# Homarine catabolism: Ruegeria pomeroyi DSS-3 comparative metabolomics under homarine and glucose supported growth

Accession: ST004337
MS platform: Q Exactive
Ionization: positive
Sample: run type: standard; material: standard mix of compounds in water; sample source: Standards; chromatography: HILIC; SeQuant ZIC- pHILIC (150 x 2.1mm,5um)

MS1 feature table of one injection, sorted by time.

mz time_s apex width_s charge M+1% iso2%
112.095 1483 3.3e4 19 - - -
123.075 1483 2.1e4 10 - - -
92.035 1484 1.0e5 21 - - -
76.059 1484 4.5e4 58 - - -
129.091 1484 3.9e4 10 - - -
178.109 1484 3.0e4 15 - - -
104.084 1484 2.7e4 10 - - -
102.068 1484 2.5e4 8 - - -
76.076 1485 1.2e5 27 - - -
199.169 1485 4.0e4 15 - - -
114.559 1485 3.7e4 35 - - -
171.043 1485 3.6e4 29 - - -
154.061 1485 3.2e4 24 - - -
157.108 1485 2.9e4 8 - - -
145.028 1485 2.7e4 11 - - -
181.939 1485 2.6e4 7 - - -
86.074 1485 2.6e4 7 - - -
140.118 1485 2.5e4 13 - - -
198.001 1485 2.3e4 6 - - -
137.050 1486 5.5e4 52 - - -
85.051 1486 3.8e4 42 - - -
98.991 1486 2.6e4 10 - - -
198.055 1487 1.4e5 85 - - -
259.147 1487 4.7e4 13 - - -
134.999 1487 4.4e4 25 - - -
178.023 1487 3.7e4 15 - - -
210.073 1487 3.2e4 11 - - -
123.900 1487 2.7e4 7 - - -
99.532 1488 7.1e4 36 - - -
73.532 1488 6.0e4 14 - - -
154.948 1488 5.2e4 18 - - -
113.046 1488 4.7e4 36 - - -
180.124 1488 3.9e4 9 - - -
150.977 1488 3.7e4 42 - - -
125.020 1488 3.1e4 14 - - -
114.103 1488 2.9e4 21 - - -
272.143 1488 2.7e4 11 - - -
107.086 1488 2.6e4 10 - - -
229.072 1488 2.5e4 11 - - -
177.072 1489 6.9e4 14 - - -
140.067 1489 6.4e4 114 - - -
187.056 1489 5.2e4 47 - - -
122.547 1489 3.0e4 14 - - -
130.159 1489 2.7e4 11 - - -
252.144 1489 2.6e4 5 - - -
177.026 1489 2.5e4 20 - - -
150.092 1489 2.4e4 6 - - -
96.958 1490 7.3e4 82 - - -
61.050 1490 3.5e4 34 - - -
96.081 1490 2.3e4 5 - - -
159.008 1490 5.1e4 15 - - -
94.547 1490 4.9e4 11 - - -
124.097 1490 4.6e4 38 - - -
220.920 1490 4.4e4 88 - - -
171.138 1490 2.8e4 20 - - -
128.107 1490 2.7e4 9 - - -
136.112 1490 2.7e4 21 - - -
146.081 1490 2.6e4 6 - - -
127.112 1490 2.3e4 8 - - -
91.543 1491 1.0e5 12 - - -
123.007 1491 3.6e4 8 - - -
172.108 1491 3.3e4 40 - - -
62.982 1491 3.0e4 8 - - -
193.109 1491 3.0e4 10 - - -
202.086 1491 2.6e4 12 - - -
240.142 1491 2.5e4 18 - - -
114.956 1491 2.4e4 8 - - -
124.038 1492 3.6e4 7 - - -
247.960 1492 3.2e4 11 - - -
110.009 1492 2.9e4 27 - - -
287.021 1492 2.5e4 22 - - -
132.066 1493 3.8e4 51 - - -
83.536 1493 3.3e4 8 - - -
202.067 1493 3.3e4 23 - - -
232.984 1493 2.9e4 13 - - -
181.939 1493 2.9e4 6 - - -
120.033 1494 9.2e4 68 - - -
140.004 1494 5.3e4 16 - - -
496.918 1494 2.3e4 6 - - -
161.041 1495 5.9e4 61 - - -
396.970 1495 3.3e4 10 - - -
190.956 1496 5.5e4 45 - - -
236.953 1496 3.3e4 7 - - -
226.180 1496 3.0e4 15 - - -
90.526 1497 6.0e4 5 - - -
271.008 1497 3.8e4 5 - - -
